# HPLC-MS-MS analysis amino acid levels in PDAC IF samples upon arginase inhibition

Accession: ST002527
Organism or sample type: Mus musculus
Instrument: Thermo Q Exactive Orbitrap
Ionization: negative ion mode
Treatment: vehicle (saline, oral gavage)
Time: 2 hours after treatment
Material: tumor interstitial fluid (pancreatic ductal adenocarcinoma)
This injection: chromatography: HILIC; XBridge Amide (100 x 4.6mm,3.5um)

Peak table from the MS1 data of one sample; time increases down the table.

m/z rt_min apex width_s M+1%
162.049 11.97 1.7e4 15 -
138.050 12.00 1.3e5 10 -
60.020 12.00 3.6e4 7 -
85.008 12.00 3.2e4 40 -
87.045 12.00 2.3e4 21 -
138.089 12.02 3.0e5 25 -
138.085 12.02 8.9e4 24 -
89.044 12.02 5.7e4 13 -
156.031 12.02 1.7e4 43 -
89.037 12.05 4.2e4 9 -
138.078 12.05 3.2e4 24 -
145.092 12.10 4.7e4 15 -
138.110 12.10 4.3e4 34 -
165.089 12.10 2.2e4 18 -
138.119 12.10 1.9e4 13 -
175.025 12.10 1.8e4 144 -
187.061 12.10 1.8e4 32 -
152.109 12.12 1.4e5 27 -
165.041 12.12 7.3e4 47 -
307.151 12.12 2.8e4 31 -
257.045 12.12 2.3e4 37 -
185.118 12.12 2.1e4 15 -
141.063 12.12 2.1e4 15 -
173.104 12.15 1.4e5 30 -
227.101 12.15 8.8e4 30 -
219.089 12.15 4.6e4 22 -
152.115 12.15 4.6e4 22 -
176.936 12.15 1.6e4 32 -
182.109 12.17 1.1e5 27 -
114.936 12.17 6.5e4 67 -
125.900 12.17 6.3e4 19 -
146.096 12.17 4.5e4 28 -
89.037 12.17 3.6e4 7 -
121.013 12.17 2.9e4 36 -
182.116 12.17 2.9e4 39 -
319.064 12.17 2.8e4 18 -
221.086 12.17 2.3e4 30 -
241.086 12.20 3.7e4 21 -
140.986 12.20 2.7e4 24 -
241.071 12.20 2.5e4 27 -
96.960 12.20 1.8e4 18 -
371.105 12.20 1.8e4 27 -
130.092 12.22 1.7e4 47 -
183.104 12.22 1.7e4 12 -
239.033 12.22 1.7e4 86 -
159.114 12.25 2.3e5 30 10
89.055 12.25 6.0e4 29 -
138.139 12.25 6.0e4 13 -
265.116 12.25 4.9e4 28 -
145.163 12.25 1.7e4 16 -
141.011 12.27 5.5e4 32 -
89.037 12.27 5.2e4 18 -
145.093 12.27 4.8e4 22 -
235.115 12.27 4.2e4 27 -
60.020 12.27 3.3e4 19 -
215.015 12.27 2.6e4 104 -
136.101 12.27 2.0e4 46 -
98.972 12.29 5.5e5 10 -
73.030 12.29 4.1e5 117 -
281.090 12.29 5.8e4 30 -
147.102 12.29 2.2e4 33 -
249.100 12.29 2.1e4 28 -
219.031 12.29 1.7e4 15 -
74.025 12.32 5.7e5 22 -
103.040 12.32 4.9e5 7 -
145.105 12.32 5.0e4 12 -
243.075 12.34 7.2e4 36 -
251.089 12.34 4.0e4 28 -
133.019 12.34 1.9e4 16 -
403.307 12.34 1.8e4 36 -
89.044 12.37 5.9e4 67 -
203.057 12.37 2.9e4 51 -
120.013 12.37 1.8e4 47 -
138.050 12.39 4.1e4 16 -
141.063 12.39 2.1e4 8 -
213.086 12.39 1.8e4 15 -
125.900 12.42 5.6e4 15 -
155.008 12.42 1.7e4 19 -
74.025 12.44 6.0e5 14 -
178.840 12.44 2.2e4 9 -
140.998 12.44 1.6e4 24 -
114.936 12.47 6.4e4 73 -
398.032 12.47 1.8e4 41 -
103.040 12.50 5.0e5 20 -
171.874 12.50 1.7e4 30 -
98.972 12.52 5.6e5 17 -
141.022 12.52 5.2e4 45 -
218.111 12.52 1.9e4 139 -
157.062 12.52 1.7e4 29 -
101.024 12.54 8.6e5 11 -
92.928 12.54 1.6e5 164 -
94.925 12.54 1.0e5 48 -
108.902 12.54 6.1e4 183 -
89.015 12.54 5.0e4 23 -
137.024 12.54 4.4e4 27 -
254.960 12.54 1.8e4 29 -
114.056 12.57 7.6e5 11 -
90.028 12.57 7.3e5 11 -
89.047 12.57 7.5e4 32 -
156.986 12.57 3.0e4 27 -
124.002 12.57 1.8e4 32 -
128.053 12.57 1.8e4 123 -
96.922 12.57 1.7e4 35 -
141.012 12.60 6.5e4 17 -
140.986 12.60 2.3e4 14 -
97.976 12.60 1.7e4 38 -
74.025 12.62 5.7e5 12 -
110.899 12.62 5.3e4 113 -
125.900 12.62 5.0e4 15 -
135.030 12.62 4.2e4 15 -
61.020 12.62 2.9e4 17 -
234.098 12.62 1.7e4 75 -
119.017 12.64 6.9e5 11 -
418.018 12.64 1.6e4 24 -
98.972 12.70 7.8e5 32 -
121.014 12.70 2.5e4 56 -
223.095 12.70 1.7e4 41 -
60.020 12.72 3.5e4 12 -
270.935 12.72 2.6e4 50 -
285.271 12.72 2.1e4 47 -
108.029 12.72 1.8e4 87 -
113.036 12.72 1.7e4 21 -
130.092 12.75 2.3e4 49 -
162.049 12.75 2.0e4 71 -
155.008 12.75 1.9e4 24 -
177.949 12.75 1.6e4 43 -
226.996 12.77 2.5e5 134 8
178.945 12.77 1.0e5 31 -
61.020 12.77 3.2e4 11 -
141.025 12.77 2.6e4 30 -
254.015 12.77 2.5e4 134 -
140.956 12.77 2.2e4 81 -
96.960 12.77 1.7e4 137 -
74.033 12.77 1.7e4 92 -
159.030 12.77 1.7e4 11 -
119.017 12.80 7.0e5 18 -
141.011 12.80 6.1e4 41 -
236.916 12.80 4.1e4 37 -
214.923 12.80 2.1e4 14 -
135.030 12.82 4.3e4 21 -
294.942 12.82 3.3e4 37 -
220.083 12.82 1.6e4 23 -
296.937 12.85 2.6e4 31 -
323.146 12.85 2.4e4 24 -
290.904 12.85 2.0e4 79 -
312.898 12.85 1.9e4 70 -
75.009 12.88 3.5e5 81 -
89.022 12.88 1.8e5 17 -
238.912 12.88 3.5e4 31 -
60.020 12.88 3.3e4 8 -
119.031 12.88 3.2e4 87 -
156.984 12.88 3.1e4 107 -
154.995 12.88 2.1e4 31 -
133.009 12.88 1.7e4 23 -
133.020 12.90 1.6e4 38 -
90.028 12.93 7.9e5 11 -
142.999 12.98 5.5e4 15 -
141.012 12.98 5.1e4 34 -
119.031 12.98 2.8e4 46 -
113.036 12.98 1.7e4 49 -
260.953 13.00 1.8e4 32 -
311.169 13.00 1.6e4 26 -
119.017 13.03 7.0e5 18 -
140.986 13.03 3.2e4 70 -
60.020 13.03 2.7e4 15 -
332.951 13.03 2.2e4 32 -
173.130 13.03 1.6e4 23 -
202.026 13.05 1.7e4 120 -
96.973 13.08 1.6e4 43 -
154.997 13.13 1.8e4 17 -
116.068 13.13 1.7e4 47 -
136.101 13.16 1.8e4 69 -
89.002 13.18 7.1e4 11 -
130.092 13.18 2.1e4 14 -
223.095 13.18 1.8e4 20 -
141.063 13.18 1.8e4 17 -
142.998 13.23 5.5e4 11 -
89.037 13.23 4.9e4 23 -
60.020 13.23 3.2e4 20 -
105.960 13.23 1.6e4 38 -
89.417 13.28 1.9e4 18 -
88.635 13.28 1.9e4 18 -
75.009 13.31 3.7e5 9 -
89.047 13.31 8.7e4 29 -
141.012 13.31 5.8e4 38 -
398.032 13.33 1.8e4 43 -
89.055 13.38 7.2e4 9 -
89.015 13.38 5.5e4 26 -
125.900 13.41 6.1e4 47 -
155.008 13.41 1.9e4 21 -
119.017 13.43 6.6e5 11 -
89.002 13.43 8.7e4 26 -
100.969 13.43 1.6e4 12 -
89.034 13.46 7.2e4 17 -
119.031 13.46 3.2e4 40 -
177.949 13.46 2.0e4 21 -
130.060 13.46 1.9e4 73 -
132.900 13.46 1.6e4 58 -
362.715 13.46 1.6e4 29 -
360.715 13.46 1.6e4 29 -
